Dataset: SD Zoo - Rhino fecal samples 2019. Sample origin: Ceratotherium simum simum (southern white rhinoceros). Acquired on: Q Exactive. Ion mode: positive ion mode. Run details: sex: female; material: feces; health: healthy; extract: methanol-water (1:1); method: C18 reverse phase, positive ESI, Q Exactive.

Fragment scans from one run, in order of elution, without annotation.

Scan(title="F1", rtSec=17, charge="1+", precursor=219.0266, Mz=[177.0243, 173.0294, 161.0299, 159.0139, 155.0188, 147.0139, 143.0190, 131.0190, 129.0033, 119.0190], ab=[203, 102, 128, 362, 106, 1000, 198, 91, 536, 117])

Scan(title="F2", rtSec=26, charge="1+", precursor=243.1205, Mz=[243.1196, 217.7699, 204.8901, 151.0108, 106.9934, 86.0963, 84.0806], ab=[1000, 63, 66, 60, 62, 72, 58])

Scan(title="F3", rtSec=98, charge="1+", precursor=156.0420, Mz=[156.0419, 131.9740, 130.0627, 115.9639, 113.9635, 90.9476, 74.0967, 72.9372, 68.0988, 59.9988], ab=[1000, 345, 113, 118, 754, 205, 152, 547, 72, 61])

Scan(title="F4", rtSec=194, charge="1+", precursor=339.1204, Mz=[339.1183, 239.0848, 209.0774, 58.0659], ab=[1000, 20, 26, 17])

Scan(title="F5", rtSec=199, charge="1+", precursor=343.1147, Mz=[343.1155, 285.1891, 154.1737], ab=[1000, 67, 62])

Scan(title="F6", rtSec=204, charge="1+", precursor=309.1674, Mz=[309.1673, 291.1950, 291.1581, 209.0373, 175.1833, 109.0651, 95.0490, 93.0698, 80.0415, 59.0496], ab=[1000, 66, 71, 48, 40, 55, 63, 45, 39, 46])

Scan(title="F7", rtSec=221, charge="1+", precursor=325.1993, Mz=[325.1989, 309.1483, 265.0865, 255.1023, 253.0874], ab=[1000, 383, 183, 762, 161])

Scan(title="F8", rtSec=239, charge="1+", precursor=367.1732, Mz=[367.1714, 344.0787, 237.1108, 56.0192, 53.0343], ab=[1000, 113, 228, 97, 81])

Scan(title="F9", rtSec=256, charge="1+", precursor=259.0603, Mz=[259.0601, 241.0503, 231.1727, 231.1491, 216.1401, 214.1220, 203.1552, 189.1025, 122.0596, 94.0652], ab=[813, 45, 48, 1000, 71, 63, 60, 76, 142, 47])

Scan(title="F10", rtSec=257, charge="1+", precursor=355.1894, Mz=[355.1883, 314.3753, 309.7799, 116.8686, 105.1240, 98.9906, 97.0097], ab=[1000, 55, 55, 50, 48, 48, 55])

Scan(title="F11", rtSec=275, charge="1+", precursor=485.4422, Mz=[485.4416, 404.3630, 362.3410, 361.3586, 299.0701, 155.1298, 114.1026, 72.0811], ab=[1000, 115, 91, 77, 41, 42, 89, 51])

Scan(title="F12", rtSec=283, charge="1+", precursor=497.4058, Mz=[497.4044, 434.3373, 410.3271, 206.8932, 195.9673, 176.0809, 114.1027, 77.9113, 72.0807, 56.0474], ab=[1000, 130, 101, 69, 71, 68, 124, 55, 102, 59])
